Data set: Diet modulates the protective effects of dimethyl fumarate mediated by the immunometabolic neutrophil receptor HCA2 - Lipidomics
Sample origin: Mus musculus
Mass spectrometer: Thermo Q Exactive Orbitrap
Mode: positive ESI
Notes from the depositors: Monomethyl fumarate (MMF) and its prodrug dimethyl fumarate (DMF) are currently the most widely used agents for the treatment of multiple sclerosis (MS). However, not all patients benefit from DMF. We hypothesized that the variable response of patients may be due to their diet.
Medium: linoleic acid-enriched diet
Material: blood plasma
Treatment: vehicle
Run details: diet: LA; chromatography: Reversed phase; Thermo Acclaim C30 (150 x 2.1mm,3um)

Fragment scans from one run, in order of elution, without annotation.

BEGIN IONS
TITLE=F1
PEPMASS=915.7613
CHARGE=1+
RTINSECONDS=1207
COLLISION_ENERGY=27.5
91.9525 17
95.0856 3
372.8780 3
407.2646 3
421.3297 13
449.3630 9
477.3951 8
550.0299 3
659.5260 6
687.5557 9
715.5901 25
915.7634 100
END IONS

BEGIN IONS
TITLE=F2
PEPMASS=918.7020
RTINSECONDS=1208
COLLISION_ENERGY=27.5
91.9497 100
154.9528 28
178.9754 38
END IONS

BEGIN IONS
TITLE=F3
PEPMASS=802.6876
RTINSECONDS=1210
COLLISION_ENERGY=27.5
57.0705 8
69.0703 4
71.0863 4
83.0859 4
91.9497 13
95.0858 9
109.1012 5
183.1747 4
184.0741 11
496.4468 5
497.4525 6
519.4310 6
522.4580 5
523.4623 7
545.4421 5
546.4485 5
580.5309 5
802.6923 100
END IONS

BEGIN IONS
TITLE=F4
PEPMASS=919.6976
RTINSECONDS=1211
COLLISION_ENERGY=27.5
91.9485 24
91.9533 60
93.9622 21
125.0551 27
144.9308 24
291.2475 25
345.8764 28
403.4077 27
517.4407 25
587.0089 28
621.2975 27
851.7069 100
END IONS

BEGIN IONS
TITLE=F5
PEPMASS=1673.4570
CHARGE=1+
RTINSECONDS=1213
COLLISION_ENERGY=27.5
121.1017 43
121.7485 27
135.1169 29
196.4982 31
198.8006 34
199.9718 29
267.4513 36
339.2917 57
374.7929 50
521.4612 81
549.4930 73
575.5051 100
826.6932 63
1051.4441 53
END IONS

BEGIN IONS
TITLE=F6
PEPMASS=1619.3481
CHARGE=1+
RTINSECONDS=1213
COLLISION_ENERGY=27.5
136.7674 12
139.2466 12
151.9756 13
165.6050 12
170.2162 14
182.9973 15
184.8896 16
216.1194 14
276.8273 18
585.3739 22
773.6722 41
774.6714 49
799.6823 100
800.6873 95
823.9324 30
1115.6459 23
1350.8439 21
1351.2250 24
END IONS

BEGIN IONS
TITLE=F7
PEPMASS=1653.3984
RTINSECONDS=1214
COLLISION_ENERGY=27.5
121.1012 15
135.1166 22
194.7216 13
441.6902 19
521.4633 26
522.4654 23
548.4784 33
549.4863 33
550.4880 22
575.5044 38
576.5117 50
577.5164 22
578.5207 22
849.7047 20
875.7177 49
876.7239 54
901.7216 100
902.7349 74
END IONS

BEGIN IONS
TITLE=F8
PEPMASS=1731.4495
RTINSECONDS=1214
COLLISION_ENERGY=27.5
120.2867 15
152.5475 16
157.3666 20
163.6371 15
256.6751 21
455.4732 23
479.2557 24
491.1011 28
771.1592 29
901.7351 45
902.7270 35
927.7487 100
928.7530 77
1323.0315 33
END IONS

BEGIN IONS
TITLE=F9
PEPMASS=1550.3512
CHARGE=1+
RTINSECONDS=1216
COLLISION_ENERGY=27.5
495.4425 13
496.4454 5
517.4249 16
518.4271 6
521.4572 6
523.4745 6
543.4403 10
544.4443 3
545.4552 6
571.4726 4
573.4900 3
577.5185 5
599.5029 7
600.5092 3
773.6652 59
774.6689 45
799.6810 100
800.6843 85
END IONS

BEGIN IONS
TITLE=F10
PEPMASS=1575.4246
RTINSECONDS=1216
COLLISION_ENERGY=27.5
495.4393 63
496.4457 69
497.4501 60
521.4606 57
522.4622 100
523.4686 56
524.4735 49
525.4836 34
549.4861 39
550.4951 32
551.5006 45
552.5054 26
577.5190 27
578.5264 41
579.5297 31
773.6639 28
799.6820 83
825.6966 70
END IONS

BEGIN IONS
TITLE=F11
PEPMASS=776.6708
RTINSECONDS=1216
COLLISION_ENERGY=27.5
71.0856 6
83.0858 8
91.9542 17
95.0859 8
135.9398 9
229.2270 9
305.1326 7
346.9511 8
498.4531 8
510.2704 8
526.4824 9
552.5079 9
569.4008 9
585.2791 8
776.6760 100
END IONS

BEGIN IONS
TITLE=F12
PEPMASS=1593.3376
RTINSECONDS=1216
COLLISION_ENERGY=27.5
112.2500 26
122.8566 24
140.2448 26
143.9330 31
216.4231 30
351.4124 49
397.2648 42
437.8752 44
444.7615 41
638.8594 47
773.6639 78
774.6742 100
861.1259 56
1420.2065 60
1433.2209 50
END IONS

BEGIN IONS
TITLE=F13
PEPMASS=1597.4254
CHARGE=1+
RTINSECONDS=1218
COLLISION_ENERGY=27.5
121.1015 9
123.1172 9
183.1746 9
211.2064 8
239.2371 8
265.2532 12
467.4121 8
495.4422 62
521.4581 100
523.4739 34
547.4740 59
549.4897 79
551.5060 13
573.4881 12
575.5053 73
577.5210 39
601.5208 17
603.5367 22
END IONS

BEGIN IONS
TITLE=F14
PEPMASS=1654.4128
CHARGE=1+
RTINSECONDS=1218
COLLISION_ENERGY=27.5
547.4764 7
549.4901 6
569.4543 10
570.4620 7
571.4712 11
575.5051 11
595.4725 9
597.4888 21
598.4909 13
623.5053 10
799.6816 14
800.6788 11
825.6970 77
826.7003 57
851.7133 100
852.7155 93
877.7272 49
878.7310 43
END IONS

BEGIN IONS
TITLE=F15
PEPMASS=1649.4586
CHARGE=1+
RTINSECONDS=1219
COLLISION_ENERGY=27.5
121.1018 16
135.1171 15
265.2533 19
521.4588 52
522.4612 30
523.4729 19
547.4739 77
548.4784 33
549.4889 86
550.4928 33
573.4890 38
574.4911 22
575.5046 100
576.5083 54
577.5248 17
601.5208 51
602.5264 24
603.5379 21
END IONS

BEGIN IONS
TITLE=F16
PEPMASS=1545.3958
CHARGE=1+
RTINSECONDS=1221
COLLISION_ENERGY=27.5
109.1012 10
183.1744 11
211.2060 6
239.2383 6
467.4101 23
468.4138 7
495.4424 100
496.4467 42
521.4585 50
522.4597 24
523.4749 36
524.4791 15
549.4878 29
550.4949 11
551.5056 35
552.5092 15
577.5228 40
578.5290 10
END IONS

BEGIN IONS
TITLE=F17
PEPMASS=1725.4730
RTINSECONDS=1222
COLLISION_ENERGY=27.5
139.4146 40
206.0461 55
220.0845 55
225.0422 49
239.9102 53
256.0042 57
261.5038 48
278.6520 53
321.4425 50
476.9365 82
575.5043 100
676.4341 77
END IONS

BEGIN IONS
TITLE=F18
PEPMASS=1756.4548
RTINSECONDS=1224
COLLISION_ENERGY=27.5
132.8804 7
157.3309 8
158.1058 9
200.4749 10
268.6117 10
649.5164 16
671.5106 20
823.4758 13
825.6799 18
851.7164 25
909.5760 14
927.7424 73
953.7618 100
END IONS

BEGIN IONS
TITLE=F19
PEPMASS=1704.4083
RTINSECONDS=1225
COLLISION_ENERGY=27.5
121.1010 10
122.0587 12
134.7954 12
137.1329 13
168.0350 13
215.9989 17
311.5894 17
575.5046 43
600.5059 24
601.5175 27
927.7428 100
953.7596 60
1516.4473 25
END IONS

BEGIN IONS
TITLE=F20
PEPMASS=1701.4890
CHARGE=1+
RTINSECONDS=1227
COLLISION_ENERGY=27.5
121.1010 23
153.4935 21
203.4249 23
274.2491 29
335.6341 33
404.1020 35
549.4863 65
575.5064 100
601.5247 65
1577.9852 47
END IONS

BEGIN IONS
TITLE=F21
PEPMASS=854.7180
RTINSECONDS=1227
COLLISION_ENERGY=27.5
83.0858 11
91.9501 100
476.2645 13
854.7117 88
END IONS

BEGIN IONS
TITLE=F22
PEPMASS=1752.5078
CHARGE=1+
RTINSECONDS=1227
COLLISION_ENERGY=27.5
120.6815 30
130.9590 36
135.0794 33
162.7038 44
166.2939 37
180.0141 39
200.1409 41
272.9392 52
297.7509 46
301.1357 60
420.4718 56
577.5200 100
1034.7184 69
END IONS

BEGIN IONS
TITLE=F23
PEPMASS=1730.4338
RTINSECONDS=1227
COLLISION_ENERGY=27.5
129.5473 20
177.0673 22
235.8943 28
648.1205 37
901.7293 65
927.7498 100
953.7751 65
974.4189 48
979.7267 47
END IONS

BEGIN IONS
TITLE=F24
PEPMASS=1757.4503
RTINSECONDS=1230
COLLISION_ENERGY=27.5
121.1005 25
165.1997 21
166.3083 20
230.7615 20
238.1140 26
242.8153 23
251.4411 21
257.2750 22
383.8324 25
565.9099 31
604.5439 34
609.7185 32
852.7203 36
901.7294 62
927.7469 100
928.7520 71
1218.2942 38
END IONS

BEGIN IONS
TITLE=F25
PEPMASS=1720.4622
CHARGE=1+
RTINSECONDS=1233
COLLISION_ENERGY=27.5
123.1173 9
129.6620 9
145.5896 9
189.1226 10
194.8626 10
244.4446 15
507.0373 16
575.5054 18
621.4901 20
839.7153 38
865.7288 50
866.7339 20
877.7336 61
878.7287 41
903.7429 100
904.7512 70
END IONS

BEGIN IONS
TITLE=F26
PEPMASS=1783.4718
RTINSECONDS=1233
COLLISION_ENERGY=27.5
178.5740 21
181.6177 22
220.2479 20
263.1658 26
270.6433 23
528.5714 27
561.7763 33
573.4924 28
577.5180 40
877.7278 41
927.7496 100
1327.7919 33
1500.5997 36
1658.8384 35
END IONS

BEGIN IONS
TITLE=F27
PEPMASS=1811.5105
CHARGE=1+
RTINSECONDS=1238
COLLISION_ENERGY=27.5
167.0556 13
225.0438 32
239.0948 35
261.2762 12
299.0611 19
337.2720 10
474.4349 11
603.5365 13
625.5189 14
643.7904 13
647.5069 30
678.2703 12
903.7440 100
904.7488 58
929.7516 76
930.7637 69
979.7704 19
980.7800 17
END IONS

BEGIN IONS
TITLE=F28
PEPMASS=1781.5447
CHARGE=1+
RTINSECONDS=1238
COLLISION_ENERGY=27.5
133.1001 9
135.1172 10
165.6324 9
203.1795 16
237.2222 12
263.9034 12
265.2540 18
271.2415 12
306.6974 11
339.2904 49
575.5072 100
577.5209 43
578.5255 23
601.5253 36
603.5380 91
625.5251 33
627.5278 27
1431.1652 16
END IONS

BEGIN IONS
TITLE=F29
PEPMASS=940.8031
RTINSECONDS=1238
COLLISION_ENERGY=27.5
69.0703 26
91.9479 67
91.9540 100
95.0859 43
443.0034 31
523.4758 33
611.2679 36
END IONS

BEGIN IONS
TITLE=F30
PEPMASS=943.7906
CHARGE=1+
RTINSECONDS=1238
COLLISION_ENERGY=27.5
75.0655 7
90.0554 8
91.9525 22
264.2699 11
305.1525 9
367.7294 9
705.9335 11
724.8721 10
943.7982 100
END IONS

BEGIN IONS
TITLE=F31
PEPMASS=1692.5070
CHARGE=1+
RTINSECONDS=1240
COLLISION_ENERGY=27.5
523.4779 3
549.4911 2
570.5502 8
571.5525 4
575.5062 16
576.5080 5
577.5165 3
592.5296 9
597.4877 21
598.4894 8
603.5381 8
604.5429 5
625.5182 12
626.5255 5
834.7549 47
835.7612 28
879.7430 100
880.7480 68
END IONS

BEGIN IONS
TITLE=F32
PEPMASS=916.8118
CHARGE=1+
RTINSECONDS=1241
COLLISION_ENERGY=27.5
71.9731 17
91.9485 100
91.9552 70
95.0858 23
125.9632 18
135.9397 20
186.1943 21
264.2691 27
390.3981 22
452.6678 21
END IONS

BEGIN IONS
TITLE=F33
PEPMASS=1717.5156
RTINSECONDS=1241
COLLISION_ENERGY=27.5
123.3261 11
128.2661 11
176.1436 14
249.5596 17
327.7425 20
429.9897 22
493.9548 20
513.8795 23
549.4907 22
575.4978 32
596.3412 23
834.7573 26
853.7252 32
903.7468 57
904.7465 100
905.7603 70
1041.8241 26
END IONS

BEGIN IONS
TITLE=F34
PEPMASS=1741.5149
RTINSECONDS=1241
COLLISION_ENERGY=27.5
127.3274 11
127.7299 10
164.9257 12
234.2298 17
259.7741 15
261.1538 15
292.9262 18
370.8575 16
391.0028 20
419.0189 20
422.8718 18
579.5449 20
637.0332 22
883.7672 26
929.7520 100
1063.0374 20
END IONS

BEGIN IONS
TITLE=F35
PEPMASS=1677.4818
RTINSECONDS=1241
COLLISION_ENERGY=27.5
152.1383 22
154.0917 21
171.4136 19
177.5486 19
191.7818 22
196.9344 24
238.3531 21
245.1904 23
523.4811 39
549.4899 58
551.5060 49
577.5252 100
599.5136 36
859.3248 33
968.3187 35
1020.0143 38
1409.9258 41
1531.4639 32
END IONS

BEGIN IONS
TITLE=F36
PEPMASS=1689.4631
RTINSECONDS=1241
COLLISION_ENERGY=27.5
121.1014 10
135.1171 10
265.2537 15
523.4734 20
524.4785 20
570.5497 50
571.5524 59
572.5541 22
575.5059 85
576.5081 100
577.5127 45
578.5199 11
603.5383 46
604.5400 63
605.5420 25
854.7365 18
855.7361 26
856.7361 22
END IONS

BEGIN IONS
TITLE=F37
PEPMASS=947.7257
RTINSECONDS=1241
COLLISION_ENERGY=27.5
69.0702 7
91.9516 22
136.8636 5
271.1476 6
390.8528 6
428.8144 7
475.0528 6
489.7451 7
523.3301 6
568.9710 8
575.4998 11
597.4876 14
879.7473 100
END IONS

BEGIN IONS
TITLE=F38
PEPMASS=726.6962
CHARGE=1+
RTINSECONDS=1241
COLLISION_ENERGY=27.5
63.9095 24
91.9525 100
119.9136 30
222.1867 27
297.3319 29
304.3665 29
514.4492 31
END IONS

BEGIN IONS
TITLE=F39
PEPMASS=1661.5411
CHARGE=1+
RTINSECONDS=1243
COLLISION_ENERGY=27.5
225.2221 10
265.2535 11
523.4738 37
524.4775 16
549.4894 78
550.4927 36
570.5491 100
571.5519 41
575.5051 44
576.5080 24
577.5204 48
578.5241 25
603.5365 18
604.5395 10
828.7147 16
829.7200 13
854.7323 23
855.7341 21
END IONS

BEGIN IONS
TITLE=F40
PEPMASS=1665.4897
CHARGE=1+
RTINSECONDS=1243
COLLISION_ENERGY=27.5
545.4559 4
549.4884 8
550.4938 4
570.5508 11
571.4729 9
571.5551 5
572.4747 6
575.5026 6
577.5203 5
592.5310 14
593.5309 5
597.4859 8
598.4949 4
599.5034 7
834.7571 71
835.7605 45
853.7283 100
854.7319 77
END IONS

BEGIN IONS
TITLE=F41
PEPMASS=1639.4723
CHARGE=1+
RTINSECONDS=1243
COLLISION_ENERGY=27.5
523.4763 10
524.4803 3
545.4550 9
549.4901 8
551.5025 2
570.5504 16
571.4730 8
571.5509 5
577.5219 4
592.5305 21
599.5035 6
655.3754 2
827.5494 3
827.7115 100
828.7209 6
833.7510 5
834.5935 4
834.7562 100
END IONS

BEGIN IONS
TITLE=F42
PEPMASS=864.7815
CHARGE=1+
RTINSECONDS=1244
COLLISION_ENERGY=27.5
60.0560 100
60.0813 81
91.9486 77
91.9550 55
187.1736 15
198.8755 16
203.1039 15
314.2037 16
801.5536 22
END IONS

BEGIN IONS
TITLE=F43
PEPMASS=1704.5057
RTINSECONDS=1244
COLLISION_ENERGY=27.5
123.1176 12
132.9083 11
178.9037 13
239.2379 16
265.2543 19
292.7237 17
313.2759 22
409.7326 21
472.1689 18
523.4744 26
549.4899 64
551.5082 30
575.5042 92
577.5199 100
578.5247 29
601.5214 45
603.5357 27
986.4405 20
END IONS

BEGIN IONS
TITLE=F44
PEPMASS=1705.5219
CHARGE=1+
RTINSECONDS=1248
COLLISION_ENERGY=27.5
121.1016 9
123.1172 7
135.1173 10
239.2373 6
263.2373 7
265.2534 16
339.2906 11
549.4895 47
550.4925 15
551.5036 7
575.5052 100
576.5082 33
577.5207 69
578.5237 25
601.5204 44
602.5245 17
603.5363 39
604.5393 16
END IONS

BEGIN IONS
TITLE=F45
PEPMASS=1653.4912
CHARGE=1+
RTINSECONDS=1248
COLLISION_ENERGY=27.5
121.1015 11
135.1173 11
239.2371 15
265.2536 17
523.4737 51
524.4767 19
549.4891 100
550.4927 45
551.5046 25
552.5077 12
575.5051 87
576.5086 42
577.5208 89
578.5238 45
601.5201 18
602.5214 11
603.5373 25
604.5390 12
END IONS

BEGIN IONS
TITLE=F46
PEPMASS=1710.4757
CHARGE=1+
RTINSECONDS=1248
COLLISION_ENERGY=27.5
549.4901 5
571.4724 7
575.5048 12
576.5070 4
577.5204 9
597.4862 20
598.4886 8
599.5027 12
601.5212 6
623.5031 12
625.5165 6
827.7105 5
853.7276 63
854.7321 39
879.7435 100
880.7474 61
905.7604 20
906.7610 13
END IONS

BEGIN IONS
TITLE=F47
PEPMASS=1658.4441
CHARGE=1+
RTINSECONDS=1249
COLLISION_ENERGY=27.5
545.4572 8
549.4904 14
571.4715 19
572.4736 8
575.5040 15
577.5206 16
597.4875 22
598.4901 11
599.5018 17
600.5034 7
801.6951 18
802.6998 14
827.7122 76
828.7159 52
853.7272 100
854.7305 87
879.7436 77
880.7464 67
END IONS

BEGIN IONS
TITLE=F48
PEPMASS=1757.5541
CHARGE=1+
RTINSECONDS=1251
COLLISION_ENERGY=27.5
121.1018 16
123.1168 8
135.1172 15
265.2532 21
313.2740 9
339.2914 26
549.4891 16
575.5051 72
576.5072 25
577.5202 60
578.5242 19
601.5202 100
602.5245 34
603.5372 65
604.5367 19
627.5369 19
628.5410 9
629.5533 11
END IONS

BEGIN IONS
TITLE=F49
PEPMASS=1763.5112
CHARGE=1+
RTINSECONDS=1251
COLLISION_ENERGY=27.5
575.5076 6
577.5163 7
597.4840 10
599.5029 9
601.5212 10
602.5255 4
603.5353 7
623.5009 16
624.5050 7
625.5183 9
649.5143 9
853.7340 8
879.7436 70
880.7490 33
905.7599 100
906.7635 56
931.7745 24
932.7778 13
END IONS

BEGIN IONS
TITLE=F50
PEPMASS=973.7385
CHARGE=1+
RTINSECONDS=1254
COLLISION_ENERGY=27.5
91.9515 19
95.0862 5
122.9967 3
142.8118 4
199.0996 3
246.1225 3
577.5195 5
594.8924 4
599.5026 7
623.5005 6
627.5266 4
649.5161 8
753.2551 5
787.6773 4
814.4145 5
873.5972 4
905.7613 100
END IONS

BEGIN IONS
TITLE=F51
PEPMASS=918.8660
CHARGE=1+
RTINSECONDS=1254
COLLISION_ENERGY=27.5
69.0704 2
74.0971 1
79.0546 1
81.0703 3
83.0857 1
91.9519 10
93.0707 2
95.0861 2
97.1018 2
121.1022 1
264.2454 1
264.2694 100
282.2798 2
392.3898 5
534.0660 1
614.6245 11
636.6299 1
END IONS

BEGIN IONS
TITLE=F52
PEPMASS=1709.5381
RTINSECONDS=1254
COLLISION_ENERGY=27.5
158.5676 20
171.9359 24
233.3456 28
347.4141 28
360.6396 43
435.0705 30
465.4662 29
577.5211 100
578.5312 52
589.5260 56
603.5322 36
683.3995 31
830.2770 40
884.2261 34
1389.5707 36
1428.3925 43
END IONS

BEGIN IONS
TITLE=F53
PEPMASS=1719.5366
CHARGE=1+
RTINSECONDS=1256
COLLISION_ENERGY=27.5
135.1174 13
265.2539 19
271.2419 12
313.2750 15
339.2907 26
537.4940 19
551.5070 22
563.5009 45
575.5086 26
576.5181 13
577.5214 100
578.5293 28
589.5201 27
601.5225 32
602.5293 13
603.5424 28
627.5394 16
1136.6102 12
END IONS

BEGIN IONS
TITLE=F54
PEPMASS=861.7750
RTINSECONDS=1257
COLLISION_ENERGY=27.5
71.0859 29
81.0701 72
83.0857 36
91.9487 100
91.9548 64
95.0859 41
97.1015 40
109.1026 37
125.0487 39
264.2692 67
373.0846 34
563.5035 64
589.5205 63
END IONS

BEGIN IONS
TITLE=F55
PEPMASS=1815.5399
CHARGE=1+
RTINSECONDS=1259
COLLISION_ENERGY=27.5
136.3905 4
154.0251 3
170.4471 4
338.2247 6
339.2889 9
599.5028 12
601.9425 7
603.5416 7
625.5237 8
649.5172 27
650.5187 10
860.0818 9
905.7635 89
906.7678 43
931.7744 100
932.7773 50
957.7924 9
1102.1483 8
END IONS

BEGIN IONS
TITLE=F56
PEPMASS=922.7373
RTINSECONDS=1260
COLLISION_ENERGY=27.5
91.9472 41
91.9526 100
116.1259 31
264.2693 33
319.8740 27
579.5287 39
630.6420 29
764.6664 26
786.9388 31
END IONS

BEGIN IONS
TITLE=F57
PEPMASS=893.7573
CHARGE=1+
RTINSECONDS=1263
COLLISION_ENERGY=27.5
91.9516 100
93.9907 20
200.8678 26
251.7484 24
321.1770 25
393.9920 22
652.2097 24
747.3760 26
805.8876 26
893.7501 82
END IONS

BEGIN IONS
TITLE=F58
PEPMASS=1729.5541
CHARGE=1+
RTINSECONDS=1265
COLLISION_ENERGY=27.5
147.1167 6
148.1202 4
161.1329 7
175.1486 4
223.1676 62
224.1701 6
229.1955 4
369.3525 33
370.3542 29
371.3609 14
372.3632 4
591.5137 100
592.5159 33
632.5394 17
633.5416 6
638.3264 3
868.7621 4
882.7801 4
END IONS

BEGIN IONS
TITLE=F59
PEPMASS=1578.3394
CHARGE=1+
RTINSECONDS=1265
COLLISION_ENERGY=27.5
113.5700 2
153.4418 2
221.6010 2
258.6184 2
283.3206 2
330.9802 2
351.2330 4
369.4447 3
577.5244 12
579.5308 4
599.5055 15
603.5392 6
625.5201 9
684.1625 3
881.7601 100
943.3805 3
1022.8818 3
END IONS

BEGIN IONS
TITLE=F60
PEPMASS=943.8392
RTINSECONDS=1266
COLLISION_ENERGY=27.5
66.9466 9
91.9514 100
599.5627 11
737.4156 11
END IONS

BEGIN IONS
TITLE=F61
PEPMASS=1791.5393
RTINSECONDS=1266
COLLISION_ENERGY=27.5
135.1172 11
193.9069 9
265.2537 18
266.2581 10
312.7990 10
339.2928 12
577.5276 18
578.5227 17
603.5345 89
604.5410 100
605.5427 77
630.5574 18
669.4509 11
706.6190 12
907.7877 15
931.7767 58
932.7770 27
959.2099 12
END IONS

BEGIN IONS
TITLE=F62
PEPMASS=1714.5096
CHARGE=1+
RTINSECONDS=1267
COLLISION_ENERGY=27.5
265.2530 3
551.5059 4
573.4860 5
577.5206 20
578.5238 8
579.5230 2
599.5027 31
600.5056 10
603.5366 7
604.5388 3
625.5175 11
626.5209 4
855.7435 65
856.7476 36
881.7597 100
882.7628 61
907.7717 4
908.7860 2
END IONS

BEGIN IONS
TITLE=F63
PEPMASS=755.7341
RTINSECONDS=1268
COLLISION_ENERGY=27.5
55.8916 43
57.0703 61
91.9490 82
91.9548 100
END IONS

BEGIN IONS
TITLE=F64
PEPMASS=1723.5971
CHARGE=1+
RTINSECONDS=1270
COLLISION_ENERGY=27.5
135.1169 8
147.1167 8
149.1327 4
161.1326 9
175.1487 4
189.1639 4
233.2272 4
243.2107 6
247.2418 3
257.2267 4
369.3526 100
577.5225 9
591.5425 4
603.5476 4
666.3013 3
977.5549 3
1130.1479 3
1476.8358 3
END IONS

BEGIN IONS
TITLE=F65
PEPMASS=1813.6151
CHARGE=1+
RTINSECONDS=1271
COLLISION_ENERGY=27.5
124.8998 6
138.7599 7
149.1331 9
151.0941 7
198.5385 9
265.2535 17
339.2918 22
363.0378 10
513.5125 12
576.4837 13
577.5236 53
603.5369 100
629.5542 40
649.7692 12
655.5745 38
763.9989 12
779.5551 16
END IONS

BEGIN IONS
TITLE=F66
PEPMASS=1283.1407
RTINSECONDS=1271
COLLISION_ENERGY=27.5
91.9491 58
91.9549 52
139.1267 26
191.8654 32
369.3536 100
584.6851 30
746.6747 34
1076.2822 31
1127.7228 31
END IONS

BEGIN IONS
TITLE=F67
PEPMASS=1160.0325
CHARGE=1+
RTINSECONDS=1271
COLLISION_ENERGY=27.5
91.9494 100
91.9556 42
98.0487 18
249.0029 27
262.8852 24
436.0204 21
END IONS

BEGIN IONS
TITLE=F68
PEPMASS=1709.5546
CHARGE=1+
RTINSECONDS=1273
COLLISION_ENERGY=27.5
151.3220 4
165.1470 5
212.9969 5
221.4070 7
239.2380 7
265.2523 7
279.9101 6
383.5044 7
551.5056 14
577.5201 100
578.5279 30
603.5366 24
604.5417 10
626.9348 9
697.8224 9
1026.1460 11
1237.7258 11
END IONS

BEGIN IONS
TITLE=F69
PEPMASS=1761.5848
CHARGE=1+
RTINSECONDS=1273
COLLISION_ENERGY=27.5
129.4431 15
204.0428 15
265.0493 15
265.2539 18
577.5177 100
578.5217 33
603.5316 89
972.2471 31
1131.2960 26
END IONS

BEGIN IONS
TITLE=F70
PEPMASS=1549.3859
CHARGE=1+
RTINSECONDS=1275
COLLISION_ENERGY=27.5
109.1013 5
121.1011 3
122.0243 2
123.9229 2
144.6635 2
188.5830 2
239.2360 4
247.2439 3
265.2535 12
292.1452 3
339.2896 3
422.3254 3
577.5216 100
603.5369 63
603.6249 5
859.5809 4
END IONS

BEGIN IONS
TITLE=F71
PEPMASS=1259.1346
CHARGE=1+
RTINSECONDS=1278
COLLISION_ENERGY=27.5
91.9529 29
150.8933 11
161.1329 16
351.0474 11
369.3529 100
666.3588 11
1163.1865 13
END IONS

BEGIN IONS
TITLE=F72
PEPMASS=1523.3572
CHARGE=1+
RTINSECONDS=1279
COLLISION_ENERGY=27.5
199.2967 14
523.2819 15
551.5059 45
577.5168 100
874.7687 16
1299.2981 17
END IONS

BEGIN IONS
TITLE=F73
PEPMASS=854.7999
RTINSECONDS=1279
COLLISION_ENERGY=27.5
71.0858 37
85.1015 34
91.9520 100
95.0858 84
97.1017 43
99.8600 36
109.1017 44
179.1915 33
221.2724 33
580.5349 69
581.5333 71
750.8334 45
END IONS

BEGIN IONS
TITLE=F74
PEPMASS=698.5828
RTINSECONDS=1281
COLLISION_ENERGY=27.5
91.9488 48
91.9550 27
147.1172 9
327.2309 29
328.2346 78
329.2369 77
330.2393 20
488.7383 11
673.5098 11
698.5861 100
END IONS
